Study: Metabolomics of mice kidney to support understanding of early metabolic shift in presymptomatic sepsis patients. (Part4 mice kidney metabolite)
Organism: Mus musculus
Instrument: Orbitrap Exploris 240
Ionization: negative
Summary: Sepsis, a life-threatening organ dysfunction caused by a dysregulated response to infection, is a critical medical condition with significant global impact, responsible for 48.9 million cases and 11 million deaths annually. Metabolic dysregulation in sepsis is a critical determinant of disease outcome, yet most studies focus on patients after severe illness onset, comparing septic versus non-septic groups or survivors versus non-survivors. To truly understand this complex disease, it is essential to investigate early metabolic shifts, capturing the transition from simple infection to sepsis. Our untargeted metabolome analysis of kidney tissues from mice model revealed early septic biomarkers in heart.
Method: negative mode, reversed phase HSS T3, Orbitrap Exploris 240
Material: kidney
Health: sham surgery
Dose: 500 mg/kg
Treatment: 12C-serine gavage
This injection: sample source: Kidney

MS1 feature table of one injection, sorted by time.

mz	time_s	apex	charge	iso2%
130.087	252	6.8e4	-	-
387.943	252	6.7e4	-	-
87.925	252	6.5e4	-	-
314.114	252	6.4e4	-	-
229.025	252	6.3e4	-	-
489.198	252	5.8e4	-	-
508.184	252	5.1e4	-	-
314.094	252	4.7e4	-	-
255.960	253	1.2e5	-	-
403.087	253	8.9e4	1	-
232.028	253	7.7e4	-	-
257.957	253	7.2e4	-	-
344.006	253	6.5e4	-	-
396.076	253	6.4e4	-	-
288.996	253	6.1e4	-	-
274.023	253	5.5e4	-	-
278.966	253	4.8e4	-	-
273.030	253	4.7e4	-	-
102.949	254	3.5e5	1	-
428.086	254	3.2e5	1	-
219.081	254	1.6e5	-	-
126.881	254	1.6e5	-	-
317.998	254	9.4e4	-	-
307.969	254	7.7e4	-	-
333.976	254	6.0e4	-	-
146.935	254	5.4e4	-	-
162.839	254	2.5e5	-	-
342.997	254	2.5e5	-	-
160.842	254	2.5e5	-	-
136.910	254	1.3e5	-	-
170.871	254	1.1e5	-	-
128.878	254	8.9e4	-	-
349.868	254	8.7e4	-	-
332.968	254	8.5e4	-	-
164.836	254	8.2e4	-	-
172.868	254	8.2e4	-	-
187.861	254	7.1e4	-	-
183.848	254	6.2e4	-	-
339.838	254	4.9e4	-	-
248.887	254	4.9e4	-	-
